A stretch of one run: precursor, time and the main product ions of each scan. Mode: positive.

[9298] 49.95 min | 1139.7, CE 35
#peak_mz,int [%]
1081.6,100
1121.6,39
1010.6,5
1053.6,3

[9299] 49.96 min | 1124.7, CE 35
#peak_mz,int [%]
1066.6,100
1106.6,28
1065.7,10
995.5,6
1096.6,4
1038.6,4

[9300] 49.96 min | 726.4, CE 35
#peak_mz,int [%]
585.6,100
504.3,68
502.5,62
462.5,44
642.9,35
503.5,32
416.5,27
451.2,26
501.2,21
388.1,21
463.8,20
665.8,20
381.3,18
694.8,17

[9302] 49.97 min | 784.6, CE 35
#peak_mz,int [%]
504.5,100
522.0,74
502.3,66
520.2,49
643.6,35
601.5,33
680.9,14

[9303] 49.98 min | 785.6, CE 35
#peak_mz,int [%]
504.4,100
502.3,75
521.3,48
644.1,46
523.3,36
520.5,31
601.8,28
503.3,22
739.9,19
711.1,18
289.4,16
253.2,16
522.2,14
645.0,14

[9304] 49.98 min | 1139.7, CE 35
#peak_mz,int [%]
1081.6,100
1121.6,37
1010.6,4
1053.5,4

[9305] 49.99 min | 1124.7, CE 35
#peak_mz,int [%]
1066.7,100
1066.1,30
1106.7,27
995.6,8
1096.6,5
1038.6,5
1106.1,3

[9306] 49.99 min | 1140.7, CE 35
#peak_mz,int [%]
1082.5,100
1122.6,36
1011.6,4
1054.7,3

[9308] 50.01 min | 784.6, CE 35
#peak_mz,int [%]
504.4,100
502.4,89
522.3,61
553.6,49
520.1,41
735.3,22
619.1,18
445.5,13
505.2,10
327.4,10
741.6,9
265.5,8
387.3,8
497.2,8

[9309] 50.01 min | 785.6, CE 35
#peak_mz,int [%]
522.4,100
504.0,88
502.4,71
520.5,43
521.5,23
767.5,20
505.4,17
601.6,14
352.4,14
387.3,12
491.6,8
644.5,8
307.2,7
643.2,7

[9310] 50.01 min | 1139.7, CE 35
#peak_mz,int [%]
1081.5,100
1121.6,41
1010.5,5
1053.5,4
1111.6,3

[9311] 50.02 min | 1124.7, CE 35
#peak_mz,int [%]
1066.6,100
1065.6,45
1106.6,27
1105.6,10
995.6,7
1038.6,5
994.5,4
1096.6,4

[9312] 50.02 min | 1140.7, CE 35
#peak_mz,int [%]
1082.7,100
1122.5,52
1082.0,31
1112.6,4
1011.5,4
1054.5,3

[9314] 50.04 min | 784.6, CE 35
#peak_mz,int [%]
502.4,100
548.2,52
504.5,47
520.4,43
740.5,16
522.6,15
666.6,9
642.9,9
531.9,9
575.4,8
572.5,5
528.5,4
765.6,3

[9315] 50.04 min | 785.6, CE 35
#peak_mz,int [%]
502.3,100
504.5,51
503.7,33
520.3,32
522.4,30
643.8,23
601.4,13
644.7,12
505.5,11
459.3,10
359.4,8
767.5,8
454.3,6
645.6,6

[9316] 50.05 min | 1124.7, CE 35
#peak_mz,int [%]
1066.5,100
1106.6,27
995.5,8
1096.7,5
1038.6,4
864.5,3

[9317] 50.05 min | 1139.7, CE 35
#peak_mz,int [%]
1081.6,100
1121.6,41
1010.5,5
1053.7,3

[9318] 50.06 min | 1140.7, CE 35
#peak_mz,int [%]
1082.5,100
1122.6,40
1011.5,5

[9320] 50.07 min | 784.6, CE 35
#peak_mz,int [%]
504.3,100
520.4,85
522.3,74
502.5,25
340.2,18
601.4,17
364.1,13
301.0,10
445.5,9
553.0,9
533.3,8
573.8,8
453.5,7
387.1,6

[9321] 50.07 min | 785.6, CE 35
#peak_mz,int [%]
502.2,100
504.2,100
522.3,57
505.0,44
644.7,43
643.9,30
506.1,22
336.7,21
445.2,20
519.9,18
687.2,17
601.8,15
654.4,12
739.8,12

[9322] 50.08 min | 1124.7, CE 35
#peak_mz,int [%]
1066.6,100
1106.7,24
995.6,6
1096.6,4
1038.5,4

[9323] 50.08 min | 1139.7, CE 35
#peak_mz,int [%]
1081.5,100
1121.5,39
1010.5,4
1053.5,3

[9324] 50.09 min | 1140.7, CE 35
#peak_mz,int [%]
1082.6,100
1122.6,42
1081.7,11
1011.7,4

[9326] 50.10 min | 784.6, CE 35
#peak_mz,int [%]
504.3,100
502.5,64
520.3,49
522.2,27
307.1,14
529.6,6
488.9,5
741.3,4

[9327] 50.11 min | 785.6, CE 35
#peak_mz,int [%]
502.4,100
503.2,75
504.3,74
644.5,63
505.7,41
443.1,41
520.4,41
522.3,40
523.4,34
521.6,34
317.2,23
388.5,22
469.4,21
558.2,20

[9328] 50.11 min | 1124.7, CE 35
#peak_mz,int [%]
1066.6,100
1106.6,26
1065.8,22
995.5,8
1096.7,4
1105.8,4
1038.7,4

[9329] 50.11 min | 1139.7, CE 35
#peak_mz,int [%]
1081.6,100
1121.6,38
1010.4,5
1053.6,4

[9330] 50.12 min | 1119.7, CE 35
#peak_mz,int [%]
866.5,100
1091.3,93
962.5,74
736.5,59
890.8,54
341.3,43
1061.8,41
1076.1,40
867.4,38
849.3,38
781.6,37
1092.1,34
916.7,27
1092.8,23

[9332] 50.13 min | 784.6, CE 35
#peak_mz,int [%]
502.2,100
520.3,60
504.5,56
618.9,32
522.3,28
643.6,23
503.4,13
768.8,10
446.5,6
405.5,5
319.4,5
733.5,5
445.4,4

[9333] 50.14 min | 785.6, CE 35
#peak_mz,int [%]
504.3,100
644.6,100
522.7,47
523.6,44
533.4,33
521.3,26
503.4,25
601.3,25
602.4,25
502.8,21
520.7,19
475.4,15
317.1,11
507.4,9

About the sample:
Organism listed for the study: Spinacia oleracea
Instrument: LTQ-FT (Thermo Fisher Scientific)
Sample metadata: tissue: leaf; cultivar: Kurohaminstarland; organism: Spinacia oleracea
Data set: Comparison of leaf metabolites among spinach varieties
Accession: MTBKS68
